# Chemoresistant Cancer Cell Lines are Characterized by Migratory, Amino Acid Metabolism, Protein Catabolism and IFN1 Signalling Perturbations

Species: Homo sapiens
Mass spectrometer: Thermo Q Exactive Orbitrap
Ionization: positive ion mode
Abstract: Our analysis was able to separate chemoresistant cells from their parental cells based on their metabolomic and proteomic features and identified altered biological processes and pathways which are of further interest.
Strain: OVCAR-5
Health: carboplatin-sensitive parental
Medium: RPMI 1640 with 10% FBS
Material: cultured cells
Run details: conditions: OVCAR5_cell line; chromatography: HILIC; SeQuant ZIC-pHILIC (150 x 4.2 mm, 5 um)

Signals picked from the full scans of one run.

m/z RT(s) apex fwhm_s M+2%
212.013 809 7.0e5 18 -
90.091 809 6.9e5 26 -
315.159 809 6.5e5 19 -
386.146 810 1.3e6 15 -
761.193 810 1.1e6 12 -
225.035 810 6.5e5 13 -
415.144 811 1.8e6 21 -
163.060 811 1.5e6 17 -
204.087 811 1.4e6 20 -
383.116 812 3.7e6 16 -
332.095 812 1.7e6 14 -
219.027 812 1.5e6 19 -
375.199 812 1.0e6 16 -
888.141 812 7.4e5 13 -
136.062 813 1.2e6 14 -
414.781 813 8.6e5 16 -
100.112 813 6.3e5 19 -
97.028 813 6.2e5 10 -
348.070 814 3.3e6 13 -
127.039 814 2.4e6 16 -
236.073 814 2.0e6 23 -
149.023 814 7.5e5 22 -
667.124 814 6.3e5 6 -
372.011 814 6.2e5 30 -
428.036 815 1.3e6 10 -
708.079 815 1.2e6 15 -
381.100 815 1.0e6 9 -
308.091 815 9.6e5 11 -
500.713 815 7.9e5 50 -
187.108 815 7.1e5 8 -
416.138 815 6.9e5 18 -
175.119 815 6.1e5 10 -
258.133 816 1.3e6 8 -
542.069 817 2.8e6 14 -
220.064 817 2.0e6 6 -
199.101 817 1.1e6 13 -
332.540 817 7.3e5 6 -
324.826 817 7.2e5 5 -
205.118 818 2.1e6 11 -
132.965 818 2.1e6 82 -
290.209 818 1.1e6 11 -
260.171 818 7.7e5 9 -
103.959 818 6.2e5 8 -
445.165 819 9.7e5 14 -
413.288 819 9.2e5 7 -
460.155 820 2.7e6 10 -
146.081 820 1.3e6 17 -
160.181 820 6.5e5 47 -
446.159 821 2.7e6 12 -
168.077 821 1.9e6 13 -
340.281 822 1.2e6 15 -
405.208 822 1.1e6 8 -
258.054 823 3.8e6 7 -
395.215 823 1.1e6 17 -
258.050 825 3.7e6 10 -
86.097 825 3.2e6 15 -
261.118 825 3.1e6 16 -
90.055 825 2.7e6 11 -
361.087 825 1.8e6 18 -
86.094 825 1.3e6 14 -
469.198 826 1.4e6 21 -
92.058 826 8.4e5 20 -
491.180 827 3.3e6 18 -
336.088 827 1.8e6 15 -
449.991 827 1.7e6 12 -
296.065 827 1.2e6 12 -
257.995 828 3.3e6 15 -
462.172 828 3.2e6 11 -
280.124 828 1.9e6 17 -
447.179 828 1.2e6 8 -
144.963 829 1.6e6 28 -
227.051 829 1.5e6 15 -
98.984 829 3.5e6 15 -
221.018 829 3.4e6 16 -
515.214 829 3.3e6 11 -
261.605 829 3.0e6 11 -
273.095 829 1.2e6 11 -
166.062 829 1.2e6 16 -
309.130 830 3.3e6 18 -
283.110 830 2.3e6 15 -
451.989 830 1.7e6 12 -
227.677 830 1.6e6 10 -
416.157 831 1.2e6 11 -
405.208 831 1.1e6 8 -
361.059 832 2.8e6 13 -
200.113 832 2.4e6 6 -
165.076 832 2.1e6 8 -
147.065 832 1.3e6 6 -
162.984 833 9.1e5 23 -
147.022 834 2.1e6 26 -
134.081 835 1.6e6 14 -
236.073 835 8.9e5 12 -
146.990 836 9.4e5 14 -
188.176 837 2.5e6 80 -
145.002 838 2.5e6 5 -
144.967 838 1.7e6 19 -
147.001 838 1.2e6 9 -
288.176 838 5.9e5 5 -
153.860 839 6.0e5 13 -
198.097 839 5.9e5 12 -
146.993 839 1.2e6 11 -
124.087 839 8.1e5 19 -
149.023 839 7.6e5 16 -
144.963 840 2.0e6 6 -
144.998 840 1.9e6 16 -
146.996 840 8.3e5 7 -
145.027 841 9.4e5 19 -
233.063 841 9.2e5 15 -
144.973 842 2.1e6 16 -
884.790 842 5.7e5 5 -
146.968 843 1.1e6 19 -
273.041 843 9.0e5 12 -
205.118 843 6.3e5 13 -
327.847 844 1.0e6 19 -
306.062 844 9.1e5 16 -
341.101 844 7.7e5 10 -
219.048 844 6.9e5 9 -
144.994 845 2.6e6 18 -
276.728 845 1.7e6 9 -
220.082 845 1.6e6 11 -
341.764 845 1.6e6 45 -
196.884 845 1.4e6 21 -
144.960 845 1.3e6 4 -
171.096 845 1.0e6 20 -
212.897 845 1.0e6 17 -
175.119 845 8.8e5 21 -
146.959 845 6.5e5 9 -
174.087 846 3.5e6 12 -
263.074 846 2.0e6 12 -
238.915 846 1.1e6 21 -
504.710 846 1.0e6 18 -
95.060 846 1.0e6 19 -
145.030 846 9.9e5 16 -
177.069 846 9.2e5 12 -
362.241 847 2.8e6 21 -
210.899 847 1.1e6 19 -
349.265 847 1.1e6 25 -
144.938 847 1.0e6 15 -
285.817 847 9.5e5 12 -
950.821 847 8.7e5 8 -
431.935 847 7.5e5 11 -
500.712 847 7.5e5 15 -
288.253 847 6.6e5 17 -
146.965 847 5.9e5 5 -
800.811 848 6.0e5 5 -
281.820 849 1.4e6 26 -
372.011 850 2.1e6 11 -
146.081 850 6.0e5 15 -
132.025 850 2.9e6 8 -
370.013 851 3.8e6 14 -
343.152 851 2.7e6 6 -
132.837 851 1.2e6 4 -
235.014 851 1.1e6 14 -
331.254 851 1.0e6 12 -
563.891 851 1.0e6 8 -
131.302 851 9.8e5 5 -
477.331 851 6.5e5 16 -
133.063 852 3.5e6 9 -
263.124 852 9.0e5 5 -
433.933 852 8.8e5 8 -
198.011 853 1.8e6 9 -
343.993 853 1.1e6 10 -
464.335 853 1.0e6 13 -
285.241 853 9.9e5 14 -
610.865 853 8.6e5 5 -
281.993 854 2.9e6 11 -
260.012 854 1.0e6 5 -
599.401 854 9.8e5 25 -
87.079 855 3.3e6 4 -
217.130 855 1.3e6 11 -
387.957 855 1.1e6 8 -
365.976 856 1.4e6 7 -
286.151 856 1.1e6 7 -
464.883 857 1.8e6 14 -
176.029 858 2.0e6 11 -
449.959 858 8.7e5 8 -
402.882 859 2.0e6 8 -
380.900 860 3.5e6 18 -
282.120 860 3.4e6 29 -
235.025 860 3.3e6 10 -
526.884 860 3.3e6 16 -
92.059 860 1.2e6 19 -
442.901 860 1.0e6 16 -
325.956 861 2.9e6 7 -
358.919 861 2.7e6 15 -
212.936 861 2.6e6 8 -
252.928 861 2.2e6 22 -
190.071 861 2.1e6 16 -
274.936 861 1.8e6 19 -
106.972 861 3.9e6 23 -
340.882 861 3.1e6 17 -
282.006 861 2.3e6 9 -
131.311 863 3.9e6 15 -
331.076 863 2.6e6 11 -
233.999 863 1.7e6 10 -
292.876 865 2.5e6 14 -
285.128 865 1.7e6 10 -
115.051 866 1.4e6 15 -
343.165 867 2.6e6 16 -
270.894 867 1.9e6 12 -
221.988 867 1.9e6 9 -
212.018 867 1.6e6 7 -
681.516 867 1.1e6 15 -
350.834 868 1.1e6 10 -
431.995 869 2.2e6 9 -
132.107 870 3.4e6 5 -
284.863 870 1.7e6 14 -
464.334 870 1.3e6 7 -
188.909 870 1.3e6 13 -
489.955 870 1.1e6 8 -
310.087 871 2.1e6 15 -
249.054 871 7.7e5 5 -
125.076 872 2.6e6 11 -
95.061 872 8.5e5 13 -
102.055 873 1.7e6 15 -
110.071 873 1.6e6 32 -
246.181 873 1.3e6 12 -
361.182 874 1.3e6 12 -
233.063 874 9.0e5 13 -
228.902 874 6.4e5 8 -
171.113 876 1.5e6 43 -
116.071 876 1.2e6 21 -
307.895 876 1.1e6 12 -
203.016 876 1.0e6 10 -
174.011 876 8.7e5 9 -
599.402 876 7.3e5 33 -
191.978 877 3.2e6 11 -
184.057 877 1.5e6 16 -
193.975 877 1.1e6 10 -
423.812 877 9.9e5 9 -
125.000 877 9.4e5 14 -
464.836 877 6.9e5 54 -
425.809 878 1.8e6 9 -
194.102 878 1.4e6 13 -
309.892 878 1.4e6 9 -
251.933 878 1.1e6 11 -
262.051 878 8.9e5 20 -
231.970 878 6.9e5 6 -
174.033 878 6.3e5 8 -
369.847 878 6.1e5 12 -
249.936 879 1.5e6 10 -
367.850 879 1.4e6 9 -
427.806 879 7.6e5 12 -
543.724 879 6.0e5 11 -
131.082 879 5.7e5 11 -
132.061 880 1.8e6 3 -
365.853 880 1.4e6 10 -
483.768 880 7.1e5 10 -
485.764 880 6.0e5 9 -
90.060 880 5.8e5 7 -
780.444 884 9.7e5 33 -
727.932 886 7.8e5 15 -
741.836 886 6.3e5 14 -
738.804 886 5.9e5 19 -
742.799 887 1.8e6 14 -
752.709 887 1.6e6 22 -
745.758 887 1.5e6 20 -
759.662 887 1.4e6 25 -
756.701 887 8.4e5 21 -
758.625 887 8.1e5 15 -
757.665 888 1.8e6 22 -
740.801 888 1.3e6 17 -
737.843 888 1.2e6 16 -
739.841 888 1.2e6 11 -
123.972 888 8.7e5 54 -
743.759 888 7.3e5 22 -
725.934 888 6.9e5 13 -
771.568 888 6.4e5 26 -
746.793 888 6.4e5 16 -
142.901 889 2.9e6 42 -
154.100 889 2.6e6 10 -
276.728 889 1.9e6 23 -
747.755 889 1.7e6 17 -
762.620 889 1.6e6 23 -
331.254 889 1.4e6 8 -
767.575 889 1.4e6 27 -
755.670 889 1.4e6 22 -
749.750 889 1.4e6 17 -
191.910 889 1.3e6 23 -
190.119 889 1.3e6 9 -
227.677 889 1.3e6 4 -
178.086 889 1.2e6 13 -
267.098 889 1.2e6 11 -
754.707 889 1.2e6 24 -
193.907 889 1.2e6 27 -
198.097 889 1.2e6 6 -
730.890 889 9.7e5 11 -
748.714 889 9.5e5 18 -
147.089 889 9.5e5 14 -
285.743 889 9.4e5 5 -
761.658 889 8.8e5 12 -
734.885 889 8.1e5 12 -
753.670 889 7.8e5 21 -
219.048 889 7.6e5 8 -
751.747 889 7.6e5 18 -
188.951 889 7.3e5 15 -
340.217 889 6.9e5 7 -
186.954 889 6.8e5 6 -
729.928 889 6.1e5 15 -
391.284 889 5.9e5 25 -
750.712 890 1.5e6 19 -
769.572 890 1.1e6 26 -
732.888 890 8.9e5 15 -
733.848 890 7.5e5 18 -
768.536 890 7.0e5 25 -
760.624 891 1.3e6 26 -
735.847 891 1.1e6 14 -
766.617 891 8.0e5 37 -
763.580 891 7.2e5 27 -
121.975 891 2.4e6 54 -
764.618 891 1.4e6 25 -
744.796 891 1.2e6 20 -
191.041 891 7.7e5 15 -
781.479 892 6.0e5 28 -
131.053 893 3.3e6 13 -
251.980 893 3.0e6 14 -
503.800 893 2.1e6 14 -
507.794 893 2.1e6 15 -
244.079 893 1.8e6 26 -
169.059 893 1.8e6 11 -
215.010 893 1.0e6 12 -
153.084 893 8.4e5 11 -
580.896 893 8.3e5 9 -
464.980 893 7.8e5 10 -
148.015 893 7.2e5 14 -
509.791 893 6.2e5 15 -
367.897 893 5.9e5 14 -
505.797 894 3.3e6 14 -
383.041 894 2.9e6 9 -
148.073 894 2.3e6 14 -
563.755 894 2.3e6 14 -
361.059 894 2.2e6 8 -
148.041 894 2.1e6 5 -
391.876 894 1.9e6 14 -
148.070 894 1.6e6 13 -
110.027 894 1.5e6 14 -
522.939 894 1.2e6 8 -
171.077 894 1.1e6 12 -
782.441 894 1.1e6 33 -
681.668 894 7.2e5 14 -
696.812 894 6.0e5 8 -
279.686 894 6.0e5 13 -
277.978 894 5.9e5 12 -
449.835 895 2.6e6 13 -
565.752 895 2.0e6 12 -
462.982 895 1.6e6 9 -
405.023 895 1.5e6 8 -
339.078 895 1.2e6 8 -
561.758 895 1.1e6 12 -
621.713 895 1.1e6 12 -
333.918 895 8.4e5 14 -
638.854 895 6.2e5 11 -
154.074 896 3.9e6 13 -
445.841 896 3.6e6 14 -
520.941 896 1.6e6 8 -
149.058 896 1.3e6 10 -
623.710 896 1.1e6 15 -
365.900 896 1.0e6 8 -
578.899 896 8.5e5 10 -
567.749 896 7.8e5 12 -
318.970 897 1.5e6 35 86
220.020 897 1.3e6 11 -
765.578 897 1.2e6 26 -
253.999 897 9.3e5 10 -
441.000 897 9.1e5 7 -
494.843 897 8.9e5 11 -
311.957 897 8.6e5 11 -
378.925 898 1.1e6 32 -
376.928 898 9.7e5 34 -
779.482 898 8.7e5 25 -
148.109 898 8.1e5 15 -
158.045 899 3.8e6 11 -
148.036 899 8.6e5 11 -
117.066 899 5.9e5 10 -
260.815 900 1.5e6 41 -
778.446 900 5.7e5 35 -
777.486 901 1.1e6 29 -
160.133 901 8.8e5 9 -
552.606 901 6.7e5 22 -
201.160 901 6.3e5 5 -
202.856 901 7.4e5 43 -
544.617 901 6.8e5 24 -
378.729 901 6.5e5 29 -
370.741 902 3.7e6 34 -
318.773 902 3.0e6 36 -
774.529 902 1.3e6 29 -
173.021 902 1.3e6 11 -
770.534 902 1.1e6 27 -
494.647 902 9.7e5 22 -
784.437 902 8.4e5 33 -
490.653 903 3.3e6 38 -
434.691 903 3.1e6 35 -
376.732 903 2.5e6 33 -
550.609 903 1.5e6 25 -
195.003 903 1.4e6 11 -
772.532 903 1.3e6 31 -
216.985 903 1.1e6 11 -
458.715 903 1.0e6 20 -
436.688 903 1.0e6 18 -
775.489 903 9.1e5 29 -
